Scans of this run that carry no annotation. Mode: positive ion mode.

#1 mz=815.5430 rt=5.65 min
Ion at 184.0730, int. 12;
Ion at 219.1738, int. 4;
Ion at 626.5252, int. 6;
Ion at 643.4737, int. 3;
Ion at 756.5535, int. 8;
Ion at 757.5580, int. 100;
Ion at 767.4835, int. 3;
Ion at 802.5466, int. 2;
Ion at 803.5339, int. 3;
Ion at 803.5643, int. 2;
Ion at 804.5565, int. 21

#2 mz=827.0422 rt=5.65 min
Ion at 146.9813, int. 5;
Ion at 184.0729, int. 12;
Ion at 621.4920, int. 10;
Ion at 622.4782, int. 4;
Ion at 643.4693, int. 99;
Ion at 644.4756, int. 51;
Ion at 767.4615, int. 100;
Ion at 768.4681, int. 77;
Ion at 769.5663, int. 3;
Ion at 781.5541, int. 3;
Ion at 782.5631, int. 6;
Ion at 808.5872, int. 17;
Ion at 809.5739, int. 4

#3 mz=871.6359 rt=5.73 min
Ion at 88.1127, int. 9;
Ion at 184.0735, int. 7;
Ion at 756.5565, int. 47;
Ion at 757.5539, int. 2;
Ion at 758.5811, int. 1;
Ion at 778.5440, int. 1;
Ion at 782.5556, int. 1;
Ion at 803.5526, int. 3;
Ion at 812.4426, int. 2;
Ion at 812.4655, int. 1;
Ion at 830.5718, int. 1;
Ion at 849.5464, int. 1;
Ion at 854.5150, int. 1;
Ion at 871.6273, int. 100

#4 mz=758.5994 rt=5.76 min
Ion at 124.9989, int. 4;
Ion at 184.0723, int. 100;
Ion at 185.0755, int. 54;
Ion at 186.0771, int. 27;
Ion at 756.1429, int. 12

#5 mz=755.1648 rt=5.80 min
Ion at 184.0719, int. 100;
Ion at 185.0701, int. 8;
Ion at 572.4854, int. 4;
Ion at 704.5931, int. 4;
Ion at 705.5788, int. 4;
Ion at 726.5396, int. 11

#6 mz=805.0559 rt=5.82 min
Ion at 184.0723, int. 100;
Ion at 185.0755, int. 6;
Ion at 621.4794, int. 5;
Ion at 703.5840, int. 3;
Ion at 745.4757, int. 5;
Ion at 756.5522, int. 13;
Ion at 757.5582, int. 10;
Ion at 778.5364, int. 13;
Ion at 779.5444, int. 11;
Ion at 780.5554, int. 11;
Ion at 781.5541, int. 9;
Ion at 802.5318, int. 10;
Ion at 803.5375, int. 10;
Ion at 805.0611, int. 10

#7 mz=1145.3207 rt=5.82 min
Ion at 184.0685, int. 12;
Ion at 703.5763, int. 44;
Ion at 704.5762, int. 30;
Ion at 704.6093, int. 13;
Ion at 705.5825, int. 9;
Ion at 725.5589, int. 43;
Ion at 726.5696, int. 18;
Ion at 756.5568, int. 36;
Ion at 778.5362, int. 58;
Ion at 778.5709, int. 13;
Ion at 779.5278, int. 9;
Ion at 781.5638, int. 14;
Ion at 802.5308, int. 11;
Ion at 1145.3220, int. 100

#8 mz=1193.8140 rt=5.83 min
Ion at 725.5562, int. 7;
Ion at 756.5432, int. 4;
Ion at 778.5440, int. 28;
Ion at 779.5356, int. 13;
Ion at 780.5541, int. 20;
Ion at 781.5562, int. 8;
Ion at 802.5374, int. 34;
Ion at 803.5462, int. 21;
Ion at 806.5688, int. 7;
Ion at 828.5585, int. 21;
Ion at 829.5566, int. 6;
Ion at 852.5479, int. 8;
Ion at 853.5508, int. 5;
Ion at 1193.8175, int. 100

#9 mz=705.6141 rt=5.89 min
Ion at 124.9992, int. 3;
Ion at 184.0727, int. 100;
Ion at 185.0758, int. 50;
Ion at 186.0774, int. 24;
Ion at 687.5741, int. 9;
Ion at 703.3342, int. 5

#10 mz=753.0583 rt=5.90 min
Ion at 184.0723, int. 56;
Ion at 619.4709, int. 12;
Ion at 666.4923, int. 17;
Ion at 703.5800, int. 71;
Ion at 704.5851, int. 15;
Ion at 705.6009, int. 7;
Ion at 706.5406, int. 49;
Ion at 707.5499, int. 6;
Ion at 725.5597, int. 100;
Ion at 726.5550, int. 8;
Ion at 727.5488, int. 7;
Ion at 743.4734, int. 10;
Ion at 744.5475, int. 8;
Ion at 753.0558, int. 22

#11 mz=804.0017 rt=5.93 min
Ion at 146.9810, int. 3;
Ion at 184.0721, int. 60;
Ion at 185.0757, int. 4;
Ion at 599.5037, int. 7;
Ion at 621.4873, int. 42;
Ion at 744.4658, int. 2;
Ion at 744.5416, int. 2;
Ion at 745.4816, int. 52;
Ion at 745.5591, int. 26;
Ion at 778.5322, int. 3;
Ion at 782.5735, int. 77;
Ion at 783.5731, int. 100;
Ion at 784.5751, int. 42;
Ion at 801.9858, int. 2

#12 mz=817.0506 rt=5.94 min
Ion at 184.0738, int. 14;
Ion at 219.1734, int. 16;
Ion at 622.4952, int. 10;
Ion at 645.4841, int. 17;
Ion at 646.4838, int. 13;
Ion at 745.4857, int. 12;
Ion at 758.5695, int. 40;
Ion at 769.4849, int. 18;
Ion at 770.4808, int. 10;
Ion at 804.5566, int. 100;
Ion at 805.5588, int. 74;
Ion at 806.5606, int. 13;
Ion at 808.5737, int. 11;
Ion at 817.0557, int. 57

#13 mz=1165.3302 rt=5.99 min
Ion at 756.5681, int. 13;
Ion at 757.5366, int. 7;
Ion at 757.5671, int. 8;
Ion at 766.5370, int. 7;
Ion at 767.5314, int. 7;
Ion at 778.5372, int. 13;
Ion at 779.5748, int. 5;
Ion at 782.5596, int. 5;
Ion at 782.5852, int. 13;
Ion at 794.5504, int. 5;
Ion at 804.5483, int. 17;
Ion at 806.5624, int. 14;
Ion at 828.5304, int. 10;
Ion at 1165.3268, int. 100

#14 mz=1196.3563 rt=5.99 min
Ion at 756.5463, int. 8;
Ion at 778.5424, int. 7;
Ion at 779.5641, int. 6;
Ion at 782.5566, int. 20;
Ion at 782.5871, int. 10;
Ion at 804.5515, int. 100;
Ion at 805.5570, int. 65;
Ion at 806.5699, int. 37;
Ion at 807.5734, int. 11;
Ion at 828.5527, int. 32;
Ion at 828.5896, int. 11;
Ion at 829.5356, int. 7;
Ion at 829.5560, int. 12;
Ion at 830.5730, int. 7

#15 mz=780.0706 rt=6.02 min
Ion at 184.0728, int. 100;
Ion at 596.4756, int. 18;
Ion at 720.4715, int. 17;
Ion at 721.4738, int. 7;
Ion at 754.5408, int. 21;
Ion at 755.5395, int. 14;
Ion at 778.0634, int. 5

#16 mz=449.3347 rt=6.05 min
Ion at 59.0618, int. 100;
Ion at 431.3874, int. 12

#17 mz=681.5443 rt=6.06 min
Ion at 413.2651, int. 6;
Ion at 453.1298, int. 6;
Ion at 496.2718, int. 2;
Ion at 540.4726, int. 2;
Ion at 620.4131, int. 7;
Ion at 621.2924, int. 17;
Ion at 621.3223, int. 22;
Ion at 663.4678, int. 10;
Ion at 664.4573, int. 43;
Ion at 664.4794, int. 3;
Ion at 681.5377, int. 100

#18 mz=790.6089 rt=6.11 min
Ion at 184.0725, int. 15;
Ion at 369.3506, int. 17;
Ion at 404.3892, int. 8;
Ion at 649.5201, int. 10;
Ion at 732.5550, int. 100

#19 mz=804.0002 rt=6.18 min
Ion at 184.0724, int. 63;
Ion at 185.0753, int. 6;
Ion at 621.4872, int. 22;
Ion at 745.4819, int. 25;
Ion at 758.5699, int. 32;
Ion at 782.5701, int. 83;
Ion at 783.5757, int. 100;
Ion at 784.5726, int. 43

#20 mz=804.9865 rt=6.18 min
Ion at 184.0727, int. 48;
Ion at 599.5072, int. 9;
Ion at 621.4852, int. 100;
Ion at 622.4900, int. 25;
Ion at 717.6013, int. 7;
Ion at 745.4788, int. 90;
Ion at 746.4823, int. 27;
Ion at 758.5711, int. 33;
Ion at 759.5774, int. 38;
Ion at 760.5808, int. 11;
Ion at 782.5696, int. 26;
Ion at 783.5774, int. 33;
Ion at 784.5819, int. 23;
Ion at 785.5821, int. 13

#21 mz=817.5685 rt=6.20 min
Ion at 184.0717, int. 20;
Ion at 185.0769, int. 3;
Ion at 628.5394, int. 3;
Ion at 758.5772, int. 10;
Ion at 759.5760, int. 100;
Ion at 780.5615, int. 2;
Ion at 782.5710, int. 4;
Ion at 783.5783, int. 9;
Ion at 784.5820, int. 9;
Ion at 785.5793, int. 3;
Ion at 806.5791, int. 3

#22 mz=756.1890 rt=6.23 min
Ion at 125.0016, int. 4;
Ion at 184.0729, int. 100;
Ion at 496.3603, int. 3;
Ion at 563.5351, int. 6;
Ion at 754.1157, int. 3

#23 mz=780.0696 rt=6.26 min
Ion at 184.0721, int. 49;
Ion at 185.0749, int. 6;
Ion at 575.5024, int. 3;
Ion at 597.4875, int. 11;
Ion at 721.4806, int. 15;
Ion at 758.5714, int. 66;
Ion at 759.5756, int. 100;
Ion at 760.5760, int. 51

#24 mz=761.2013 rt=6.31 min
Ion at 124.9995, int. 4;
Ion at 184.0730, int. 100;
Ion at 185.0762, int. 39;
Ion at 186.0775, int. 23;
Ion at 187.0805, int. 2;
Ion at 758.1535, int. 2;
Ion at 759.1541, int. 3

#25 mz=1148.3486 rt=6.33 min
Ion at 184.0724, int. 6;
Ion at 597.4885, int. 4;
Ion at 721.4821, int. 8;
Ion at 758.5734, int. 76;
Ion at 759.5800, int. 9;
Ion at 780.5549, int. 100;
Ion at 781.5574, int. 8;
Ion at 1148.3407, int. 26

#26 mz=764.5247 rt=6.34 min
Ion at 579.5370, int. 36;
Ion at 623.5056, int. 100;
Ion at 764.5281, int. 62

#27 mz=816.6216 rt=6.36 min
Ion at 184.0726, int. 15;
Ion at 758.5728, int. 100;
Ion at 808.5891, int. 27;
Ion at 809.5927, int. 3

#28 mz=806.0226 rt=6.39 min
Ion at 146.9818, int. 4;
Ion at 184.0729, int. 100;
Ion at 185.0748, int. 5;
Ion at 601.5230, int. 9;
Ion at 622.4854, int. 2;
Ion at 623.5002, int. 54;
Ion at 747.4961, int. 64;
Ion at 747.5760, int. 5;
Ion at 780.5494, int. 3;
Ion at 784.5847, int. 69;
Ion at 785.5885, int. 96;
Ion at 786.5936, int. 32;
Ion at 803.9839, int. 3;
Ion at 804.0159, int. 2

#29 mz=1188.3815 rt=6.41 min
Ion at 184.0737, int. 9;
Ion at 623.5047, int. 2;
Ion at 747.4974, int. 5;
Ion at 748.4922, int. 3;
Ion at 758.5817, int. 2;
Ion at 784.5838, int. 100;
Ion at 785.5928, int. 45;
Ion at 786.5872, int. 16;
Ion at 806.5692, int. 70;
Ion at 807.5753, int. 69;
Ion at 808.5833, int. 45;
Ion at 809.5954, int. 6;
Ion at 1188.3645, int. 62

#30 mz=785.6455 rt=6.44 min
Ion at 86.0973, int. 4;
Ion at 124.9997, int. 9;
Ion at 184.0726, int. 100;
Ion at 184.8566, int. 4;
Ion at 184.9620, int. 6;
Ion at 185.0750, int. 38;
Ion at 496.3407, int. 3;
Ion at 497.3451, int. 4;
Ion at 602.5240, int. 3;
Ion at 783.0897, int. 23

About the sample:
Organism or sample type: Mus musculus
Time: 24 weeks of age
Treatment: high-fat diet plus streptozotocin, diet reversed to control
Material: plasma
Strain: C57BL/6
Dataset: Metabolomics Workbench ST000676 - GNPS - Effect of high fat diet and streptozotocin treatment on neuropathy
